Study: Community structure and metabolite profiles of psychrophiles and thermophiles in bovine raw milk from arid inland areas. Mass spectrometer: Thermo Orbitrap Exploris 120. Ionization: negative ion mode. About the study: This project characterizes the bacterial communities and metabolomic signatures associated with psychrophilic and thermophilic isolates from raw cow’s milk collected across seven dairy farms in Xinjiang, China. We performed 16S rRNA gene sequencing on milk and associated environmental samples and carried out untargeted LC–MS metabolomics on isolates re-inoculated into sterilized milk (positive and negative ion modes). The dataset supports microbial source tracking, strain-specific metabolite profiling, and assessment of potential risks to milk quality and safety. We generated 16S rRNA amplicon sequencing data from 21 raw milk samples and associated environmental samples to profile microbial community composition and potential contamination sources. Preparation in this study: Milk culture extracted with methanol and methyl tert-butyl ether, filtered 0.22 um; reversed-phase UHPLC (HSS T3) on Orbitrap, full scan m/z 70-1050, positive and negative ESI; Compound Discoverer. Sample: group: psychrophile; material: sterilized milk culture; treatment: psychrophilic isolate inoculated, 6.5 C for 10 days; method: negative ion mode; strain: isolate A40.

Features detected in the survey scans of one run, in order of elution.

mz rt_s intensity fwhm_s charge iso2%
215.052 317 1.8e4 2 - -
971.185 317 1.6e4 2 - -
526.093 317 1.6e4 6 - -
276.933 317 1.4e4 23 - -
162.914 317 1.2e4 3 - -
124.989 317 1.0e4 2 - -
785.178 318 3.6e4 3 1 -
388.291 318 2.2e4 2 - -
146.966 318 1.6e4 13 - -
375.276 318 1.2e4 3 - -
257.078 318 1.0e4 1 - -
379.280 318 2.0e4 3 - -
556.000 318 1.6e4 13 - -
136.899 318 1.1e4 2 - -
114.937 318 1.1e4 5 - -
464.106 318 1.0e4 2 - -
226.000 318 1.0e4 5 - -
737.161 318 5.3e4 3 1 -
837.086 318 2.5e4 2 - -
398.987 318 1.5e4 2 - -
183.103 318 1.5e4 5 - -
641.270 318 1.4e4 4 - -
421.167 318 1.3e4 4 - -
554.339 318 1.3e4 3 - -
118.933 319 3.2e4 56 - -
142.999 319 1.7e4 6 - -
165.056 319 1.5e4 2 - -
435.182 319 1.3e4 1 - -
361.082 319 1.2e4 4 - -
822.582 319 1.2e4 2 - -
125.901 319 5.8e4 84 - -
466.030 319 1.9e4 4 - -
130.984 319 1.5e4 3 - -
450.914 319 1.4e4 1 - -
298.048 319 3.4e4 6 - -
315.059 319 3.1e4 2 - -
399.056 319 2.1e4 13 - -
351.035 319 8.2e4 2 1 34
407.248 319 2.4e4 8 - -
299.045 319 2.2e4 3 - -
